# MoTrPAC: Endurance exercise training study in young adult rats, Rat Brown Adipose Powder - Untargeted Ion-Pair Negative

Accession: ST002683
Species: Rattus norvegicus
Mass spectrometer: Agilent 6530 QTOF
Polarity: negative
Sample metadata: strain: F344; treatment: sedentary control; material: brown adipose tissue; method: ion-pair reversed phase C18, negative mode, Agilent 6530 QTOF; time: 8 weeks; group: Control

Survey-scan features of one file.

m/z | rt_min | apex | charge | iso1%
472.053 | 2.44 | 3.8e3 | - | -
390.050 | 2.44 | 3.7e3 | - | -
308.046 | 2.44 | 3.4e3 | - | -
303.942 | 2.44 | 3.2e3 | - | -
705.138 | 2.44 | 2.8e3 | - | -
625.131 | 2.44 | 2.7e3 | - | -
781.120 | 2.44 | 2.7e3 | - | -
505.086 | 2.44 | 2.6e3 | - | -
538.122 | 2.44 | 2.5e3 | - | -
619.113 | 2.44 | 2.5e3 | - | -
303.082 | 2.44 | 2.2e3 | - | -
524.157 | 2.44 | 2.1e3 | - | -
701.104 | 2.44 | 2.1e3 | - | -
572.100 | 2.44 | 2.1e3 | - | -
478.141 | 2.46 | 4.3e3 | - | -
118.928 | 2.46 | 4.0e3 | - | -
554.128 | 2.46 | 3.2e3 | - | -
472.126 | 2.46 | 2.9e3 | - | -
512.078 | 2.46 | 2.8e3 | - | -
432.073 | 2.46 | 2.5e3 | - | -
466.035 | 2.46 | 2.4e3 | - | -
533.006 | 2.46 | 2.2e3 | - | -
279.039 | 2.46 | 2.2e3 | - | -
468.053 | 2.46 | 2.1e3 | - | -
487.132 | 2.47 | 5.6e3 | 1 | 28
115.921 | 2.47 | 4.4e3 | - | -
628.044 | 2.47 | 4.2e3 | 1 | 41
407.068 | 2.47 | 3.9e3 | - | -
110.025 | 2.47 | 3.7e3 | - | -
371.083 | 2.47 | 2.7e3 | - | -
131.916 | 2.47 | 2.6e3 | - | -
458.928 | 2.47 | 2.5e3 | - | -
488.050 | 2.47 | 2.4e3 | - | -
540.108 | 2.47 | 2.4e3 | - | -
554.059 | 2.47 | 2.4e3 | - | -
670.029 | 2.47 | 2.4e3 | - | -
646.021 | 2.47 | 2.2e3 | - | -
570.046 | 2.47 | 2.2e3 | - | -
385.947 | 2.47 | 2.2e3 | - | -
582.008 | 2.47 | 2.2e3 | - | -
546.041 | 2.49 | 5.7e3 | - | -
576.104 | 2.49 | 3.4e3 | - | -
382.981 | 2.49 | 3.1e3 | - | -
634.061 | 2.49 | 3.1e3 | - | -
494.071 | 2.49 | 2.5e3 | - | -
710.043 | 2.49 | 2.2e3 | - | -
652.060 | 2.49 | 2.1e3 | - | -
427.994 | 2.49 | 2.1e3 | - | -
441.006 | 2.51 | 6.3e3 | - | -
401.052 | 2.51 | 5.4e3 | - | -
505.034 | 2.51 | 4.5e3 | - | -
423.031 | 2.51 | 4.3e3 | - | -
318.975 | 2.51 | 3.0e3 | - | -
523.007 | 2.51 | 2.6e3 | - | -
443.002 | 2.51 | 2.6e3 | - | -
483.053 | 2.51 | 2.5e3 | - | -
347.048 | 2.51 | 2.5e3 | - | -
543.938 | 2.51 | 2.2e3 | - | -
287.161 | 2.52 | 2.2e3 | - | -
545.014 | 2.54 | 4.4e3 | - | -
680.963 | 2.54 | 2.3e3 | - | -
550.954 | 2.54 | 2.2e3 | - | -
173.014 | 2.54 | 2.1e3 | - | -
374.993 | 2.56 | 9.4e3 | 1 | 16
305.023 | 2.56 | 4.7e3 | - | -
562.987 | 2.56 | 4.4e3 | - | -
217.854 | 2.56 | 3.7e3 | - | -
396.876 | 2.56 | 3.7e3 | - | -
714.958 | 2.56 | 3.3e3 | 1 | 34
632.955 | 2.56 | 3.2e3 | - | -
267.935 | 2.56 | 3.1e3 | - | -
644.988 | 2.56 | 2.5e3 | - | -
494.937 | 2.56 | 2.5e3 | - | -
234.866 | 2.56 | 2.4e3 | - | -
518.951 | 2.56 | 2.3e3 | - | -
440.970 | 2.56 | 2.1e3 | - | -
158.939 | 2.57 | 8.9e3 | 1 | 19
400.978 | 2.57 | 4.2e3 | 1 | 35
505.000 | 2.57 | 3.2e3 | - | -
314.873 | 2.57 | 3.1e3 | - | -
732.931 | 2.57 | 2.7e3 | 1 | 51
223.021 | 2.57 | 2.5e3 | - | -
390.860 | 2.57 | 2.4e3 | - | -
627.017 | 2.57 | 2.4e3 | - | -
796.961 | 2.57 | 2.2e3 | - | -
556.971 | 2.59 | 1.0e4 | 1 | 21
316.978 | 2.59 | 7.7e3 | - | -
456.995 | 2.59 | 7.6e3 | - | -
638.973 | 2.59 | 5.9e3 | 1 | 34
621.000 | 2.59 | 4.4e3 | - | -
291.989 | 2.59 | 4.2e3 | - | -
416.977 | 2.59 | 4.2e3 | - | -
656.950 | 2.59 | 3.7e3 | 1 | 32
511.951 | 2.59 | 3.7e3 | - | -
576.939 | 2.59 | 3.6e3 | - | -
650.929 | 2.59 | 2.7e3 | - | -
720.974 | 2.59 | 2.6e3 | - | -
564.987 | 2.59 | 2.3e3 | - | -
662.990 | 2.59 | 2.2e3 | - | -
463.012 | 2.61 | 9.8e3 | 1 | 21
480.985 | 2.61 | 8.6e3 | - | -
498.983 | 2.61 | 4.6e3 | 1 | 22
482.982 | 2.61 | 4.4e3 | - | -
580.984 | 2.61 | 3.6e3 | - | -
529.923 | 2.61 | 3.4e3 | - | -
378.904 | 2.61 | 3.2e3 | - | -
592.937 | 2.61 | 3.1e3 | - | -
218.007 | 2.61 | 2.6e3 | - | -
374.925 | 2.61 | 2.5e3 | - | -
550.888 | 2.61 | 2.5e3 | - | -
614.983 | 2.61 | 2.4e3 | - | -
616.924 | 2.61 | 2.3e3 | - | -
270.942 | 2.61 | 2.1e3 | - | -
556.870 | 2.61 | 2.1e3 | - | -
398.982 | 2.62 | 9.7e3 | 1 | 22
422.998 | 2.62 | 5.1e3 | - | -
574.949 | 2.62 | 4.4e3 | - | -
510.934 | 2.62 | 3.7e3 | - | -
532.923 | 2.62 | 3.5e3 | - | -
492.948 | 2.62 | 3.5e3 | - | -
614.922 | 2.62 | 3.3e3 | - | -
554.873 | 2.62 | 3.1e3 | - | -
410.939 | 2.62 | 3.1e3 | - | -
249.978 | 2.62 | 3.1e3 | - | -
734.926 | 2.62 | 2.9e3 | - | -
538.998 | 2.64 | 6.4e3 | - | -
598.958 | 2.64 | 4.5e3 | 1 | 34
387.026 | 2.64 | 3.6e3 | - | -
552.885 | 2.64 | 2.9e3 | - | -
674.940 | 2.64 | 2.8e3 | 1 | 62
450.923 | 2.64 | 2.2e3 | - | -
516.955 | 2.66 | 5.8e3 | 1 | 37
429.949 | 2.66 | 3.2e3 | - | -
435.964 | 2.66 | 2.7e3 | - | -
434.950 | 2.67 | 4.3e3 | - | -
296.900 | 2.67 | 4.1e3 | - | -
534.922 | 2.67 | 3.4e3 | - | -
394.961 | 2.67 | 3.0e3 | - | -
232.976 | 2.67 | 2.2e3 | - | -
452.918 | 2.67 | 2.1e3 | - | -
338.998 | 2.69 | 2.2e3 | - | -
481.987 | 2.71 | 2.1e3 | - | -
438.971 | 2.72 | 2.2e3 | - | -
982.001 | 2.84 | 2.3e3 | - | -
352.947 | 2.91 | 2.1e3 | - | -
287.049 | 2.99 | 3.2e3 | - | -
327.004 | 3.01 | 2.6e3 | - | -
129.061 | 3.02 | 7.7e3 | 1 | 11
305.022 | 3.02 | 5.6e3 | - | -
369.051 | 3.04 | 2.9e3 | - | -
358.948 | 3.09 | 2.2e3 | - | -
212.911 | 3.09 | 2.1e3 | - | -
387.117 | 3.11 | 3.1e3 | - | -
276.941 | 3.12 | 4.3e3 | - | -
452.910 | 3.16 | 2.3e3 | - | -
212.913 | 3.17 | 2.3e3 | - | -
556.883 | 3.17 | 2.1e3 | - | -
368.923 | 3.19 | 2.8e3 | - | -
358.944 | 3.21 | 3.2e3 | - | -
370.921 | 3.22 | 2.5e3 | - | -
440.958 | 3.22 | 2.4e3 | - | -
352.947 | 3.24 | 2.4e3 | - | -
472.864 | 3.24 | 2.1e3 | - | -
674.941 | 3.29 | 2.1e3 | - | -
296.901 | 3.31 | 2.8e3 | - | -
176.988 | 3.31 | 2.3e3 | - | -
534.921 | 3.32 | 2.7e3 | - | -
232.869 | 3.34 | 5.3e3 | 1 | 17
576.938 | 3.34 | 3.0e3 | - | -
558.961 | 3.34 | 2.9e3 | - | -
436.948 | 3.36 | 2.4e3 | - | -
347.946 | 3.37 | 3.2e3 | - | -
505.000 | 3.37 | 2.8e3 | - | -
158.939 | 3.39 | 9.0e3 | - | -
416.980 | 3.39 | 4.2e3 | - | -
394.961 | 3.41 | 2.9e3 | - | -
516.954 | 3.42 | 4.9e3 | - | -
189.957 | 3.42 | 3.3e3 | - | -
440.967 | 3.42 | 2.8e3 | - | -
511.950 | 3.42 | 2.5e3 | - | -
435.965 | 3.44 | 2.5e3 | - | -
412.933 | 3.46 | 2.6e3 | - | -
365.919 | 3.49 | 4.0e3 | 1 | 26
251.975 | 3.49 | 2.1e3 | - | -
531.917 | 3.49 | 2.1e3 | - | -
592.939 | 3.51 | 2.3e3 | 1 | 49
235.978 | 3.51 | 2.2e3 | - | -
340.994 | 3.54 | 5.0e3 | - | -
492.943 | 3.54 | 3.1e3 | - | -
390.860 | 3.54 | 2.6e3 | - | -
598.957 | 3.56 | 2.9e3 | - | -
422.997 | 3.57 | 5.4e3 | - | -
334.977 | 3.57 | 3.2e3 | - | -
498.983 | 3.59 | 5.0e3 | - | -
429.949 | 3.59 | 3.6e3 | - | -
518.951 | 3.59 | 2.4e3 | - | -
267.935 | 3.61 | 4.6e3 | - | -
447.921 | 3.61 | 3.0e3 | - | -
580.985 | 3.61 | 2.6e3 | - | -
507.065 | 3.62 | 3.4e3 | - | -
118.926 | 3.64 | 3.2e3 | - | -
114.934 | 3.64 | 2.6e3 | - | -
431.080 | 3.64 | 2.6e3 | - | -
573.965 | 3.64 | 2.2e3 | - | -
425.063 | 3.65 | 6.0e3 | 1 | 25
383.013 | 3.65 | 4.3e3 | - | -
465.017 | 3.65 | 3.3e3 | - | -
529.923 | 3.65 | 3.0e3 | 1 | 36
589.067 | 3.65 | 2.3e3 | - | -
557.136 | 3.65 | 2.1e3 | - | -
443.035 | 3.67 | 7.9e3 | 1 | 15
349.076 | 3.67 | 7.1e3 | - | -
535.154 | 3.67 | 7.1e3 | 1 | 20
249.978 | 3.67 | 6.3e3 | - | -
440.027 | 3.67 | 3.6e3 | - | -
406.991 | 3.67 | 2.7e3 | - | -
385.009 | 3.69 | 3.7e3 | - | -
436.108 | 3.70 | 5.2e3 | - | -
151.062 | 3.70 | 2.6e3 | - | -
326.016 | 3.70 | 2.5e3 | - | -
414.126 | 3.72 | 7.5e3 | 1 | 20
147.049 | 3.72 | 3.1e3 | - | -
320.097 | 3.74 | 3.5e3 | - | -
201.980 | 3.74 | 3.0e3 | - | -
540.036 | 3.74 | 2.6e3 | 1 | 33
678.065 | 3.74 | 2.2e3 | - | -
534.018 | 3.74 | 2.2e3 | - | -
102.056 | 3.75 | 4.4e3 | - | -
115.921 | 3.75 | 3.9e3 | - | -
128.035 | 3.75 | 2.6e3 | - | -
372.997 | 3.75 | 2.3e3 | - | -
349.019 | 3.77 | 9.3e3 | 1 | 21
346.011 | 3.77 | 8.5e3 | 1 | 35
215.960 | 3.77 | 5.7e3 | 1 | 25
132.924 | 3.77 | 5.5e3 | - | -
366.998 | 3.77 | 5.2e3 | - | -
227.960 | 3.77 | 3.0e3 | - | -
100.933 | 3.77 | 2.6e3 | - | -
337.063 | 3.79 | 5.4e3 | - | -
515.045 | 3.79 | 5.4e3 | 1 | 49
168.028 | 3.79 | 5.3e3 | - | -
500.080 | 3.79 | 3.5e3 | - | -
478.098 | 3.79 | 2.2e3 | - | -
718.019 | 3.79 | 2.1e3 | 1 | 63
371.000 | 3.80 | 5.0e3 | - | -
522.063 | 3.80 | 3.1e3 | - | -
537.027 | 3.80 | 2.6e3 | - | -
359.045 | 3.80 | 2.5e3 | - | -
722.027 | 3.80 | 2.2e3 | - | -
721.026 | 3.80 | 2.1e3 | - | -
353.028 | 3.82 | 6.3e3 | - | -
214.988 | 3.82 | 2.7e3 | - | -
258.979 | 3.82 | 2.2e3 | - | -
326.017 | 3.84 | 2.7e3 | - | -
244.013 | 3.85 | 3.0e3 | - | -
467.036 | 3.85 | 2.3e3 | - | -
303.050 | 3.85 | 2.1e3 | - | -
385.009 | 3.87 | 3.1e3 | 1 | 24
383.014 | 3.87 | 3.1e3 | - | -
114.934 | 3.87 | 2.6e3 | - | -
443.035 | 3.89 | 5.8e3 | 1 | 22
535.154 | 3.89 | 5.0e3 | 1 | 23
406.992 | 3.89 | 2.6e3 | - | -
349.076 | 3.90 | 5.6e3 | 1 | 21
130.944 | 3.90 | 5.5e3 | - | -
440.027 | 3.90 | 3.4e3 | 1 | 42
134.895 | 3.90 | 3.3e3 | - | -
425.062 | 3.92 | 4.0e3 | 1 | 31
507.066 | 3.92 | 2.6e3 | - | -
232.869 | 3.95 | 5.1e3 | - | -
494.937 | 3.97 | 2.6e3 | - | -
318.975 | 3.99 | 2.9e3 | - | -
611.921 | 3.99 | 2.2e3 | - | -
316.979 | 4.00 | 6.6e3 | - | -
435.965 | 4.00 | 3.6e3 | - | -
518.953 | 4.00 | 2.7e3 | - | -
176.988 | 4.00 | 2.6e3 | - | -
463.012 | 4.02 | 3.7e3 | - | -
416.980 | 4.02 | 3.6e3 | - | -
394.961 | 4.02 | 3.4e3 | - | -
334.977 | 4.02 | 2.6e3 | - | -
538.998 | 4.02 | 2.6e3 | - | -
558.963 | 4.02 | 2.6e3 | - | -
440.967 | 4.02 | 2.5e3 | - | -
400.979 | 4.04 | 3.0e3 | - | -
598.959 | 4.04 | 2.9e3 | - | -
289.882 | 4.04 | 2.9e3 | - | -
455.994 | 4.04 | 2.5e3 | - | -
482.982 | 4.04 | 2.4e3 | - | -
966.000 | 4.04 | 2.3e3 | - | -
234.865 | 4.04 | 2.1e3 | - | -
552.885 | 4.04 | 2.1e3 | - | -
1051.946 | 4.05 | 1.0e4 | - | -
1079.942 | 4.05 | 7.0e3 | - | -
955.971 | 4.05 | 5.6e3 | - | -
456.996 | 4.05 | 3.9e3 | - | -
492.946 | 4.05 | 3.2e3 | - | -
118.926 | 4.05 | 3.0e3 | - | -
592.940 | 4.05 | 2.3e3 | - | -
216.854 | 4.07 | 5.3e3 | - | -
516.955 | 4.07 | 4.8e3 | - | -
529.924 | 4.07 | 4.6e3 | - | -
476.963 | 4.07 | 3.0e3 | - | -
658.943 | 4.07 | 2.2e3 | - | -
616.930 | 4.07 | 2.1e3 | - | -
381.009 | 4.09 | 6.9e3 | - | -
480.985 | 4.09 | 4.8e3 | - | -
511.952 | 4.09 | 4.3e3 | - | -
531.920 | 4.09 | 2.6e3 | - | -
296.901 | 4.09 | 2.5e3 | - | -
510.935 | 4.09 | 2.3e3 | - | -
340.994 | 4.10 | 4.5e3 | - | -
434.951 | 4.10 | 3.9e3 | - | -
504.999 | 4.10 | 2.4e3 | - | -
532.922 | 4.10 | 2.1e3 | - | -
141.017 | 4.12 | 9.3e3 | - | -
556.970 | 4.12 | 4.4e3 | - | -
576.939 | 4.15 | 2.9e3 | - | -
474.968 | 4.17 | 5.4e3 | - | -
498.982 | 4.17 | 4.1e3 | - | -
534.923 | 4.17 | 2.5e3 | 1 | 53
687.912 | 4.17 | 2.4e3 | - | -
638.971 | 4.17 | 2.3e3 | - | -
611.926 | 4.17 | 2.2e3 | - | -
390.861 | 4.17 | 2.2e3 | - | -
398.982 | 4.19 | 7.2e3 | - | -
374.992 | 4.19 | 6.5e3 | 1 | 17
347.946 | 4.19 | 5.5e3 | - | -
429.949 | 4.19 | 4.8e3 | - | -
422.997 | 4.19 | 4.3e3 | - | -
59.014 | 4.19 | 3.6e3 | - | -
574.949 | 4.19 | 3.1e3 | - | -
210.922 | 4.19 | 2.4e3 | - | -
449.917 | 4.19 | 2.4e3 | - | -
314.872 | 4.19 | 2.3e3 | - | -
497.982 | 4.19 | 2.3e3 | - | -
267.935 | 4.20 | 6.3e3 | - | -
392.965 | 4.20 | 6.2e3 | - | -
232.976 | 4.20 | 3.0e3 | - | -
580.985 | 4.20 | 2.3e3 | - | -
491.966 | 4.22 | 2.5e3 | - | -
605.909 | 4.24 | 2.8e3 | - | -
353.962 | 4.24 | 2.6e3 | - | -
431.942 | 4.24 | 2.1e3 | - | -
447.922 | 4.25 | 4.4e3 | - | -
573.967 | 4.25 | 2.1e3 | - | -
124.007 | 4.27 | 3.7e3 | - | -
159.940 | 4.27 | 2.6e3 | - | -
587.938 | 4.27 | 2.2e3 | - | -
218.007 | 4.27 | 2.2e3 | - | -
282.084 | 4.30 | 4.0e3 | - | -
229.998 | 4.32 | 6.0e3 | 1 | 14
136.044 | 4.32 | 2.9e3 | - | -
231.956 | 4.34 | 5.3e3 | - | -
317.980 | 4.34 | 4.8e3 | - | -
303.015 | 4.34 | 4.8e3 | - | -
244.962 | 4.34 | 2.8e3 | - | -
247.973 | 4.34 | 2.5e3 | - | -
287.050 | 4.35 | 8.8e3 | - | -
320.988 | 4.35 | 3.6e3 | - | -
436.053 | 4.35 | 3.4e3 | - | -
386.987 | 4.35 | 3.0e3 | 1 | 35
324.998 | 4.35 | 3.0e3 | - | -
200.973 | 4.35 | 2.9e3 | - | -
291.063 | 4.35 | 2.8e3 | - | -
458.035 | 4.35 | 2.3e3 | - | -
480.946 | 4.35 | 2.1e3 | - | -
322.040 | 4.39 | 2.4e3 | - | -
312.000 | 4.40 | 2.4e3 | - | -
335.049 | 4.42 | 7.2e3 | 1 | 22
166.012 | 4.42 | 2.9e3 | - | -
197.032 | 4.44 | 9.9e3 | 1 | 11
282.942 | 4.44 | 2.6e3 | - | -
342.983 | 4.45 | 3.3e3 | - | -
364.966 | 4.45 | 3.3e3 | - | -
300.952 | 4.45 | 2.8e3 | - | -
423.003 | 4.47 | 3.3e3 | - | -
282.960 | 4.47 | 2.8e3 | - | -
325.010 | 4.47 | 2.6e3 | - | -
494.938 | 4.50 | 2.2e3 | - | -
380.958 | 4.50 | 2.2e3 | - | -
474.968 | 4.52 | 5.0e3 | - | -
365.135 | 4.54 | 3.9e3 | - | -
556.970 | 4.54 | 3.4e3 | 1 | 41
574.948 | 4.54 | 2.5e3 | - | -
463.012 | 4.55 | 2.6e3 | - | -
492.941 | 4.55 | 2.5e3 | - | -
456.996 | 4.57 | 3.1e3 | - | -
605.912 | 4.57 | 2.7e3 | - | -
476.962 | 4.57 | 2.2e3 | - | -
398.982 | 4.59 | 5.5e3 | 1 | 31
511.952 | 4.59 | 4.3e3 | - | -
435.965 | 4.59 | 3.9e3 | - | -
525.897 | 4.59 | 2.3e3 | - | -
392.965 | 4.60 | 6.2e3 | - | -
480.985 | 4.60 | 4.4e3 | - | -
368.923 | 4.60 | 3.1e3 | - | -
234.866 | 4.60 | 2.3e3 | - | -
381.009 | 4.62 | 5.8e3 | - | -
598.958 | 4.62 | 2.4e3 | - | -
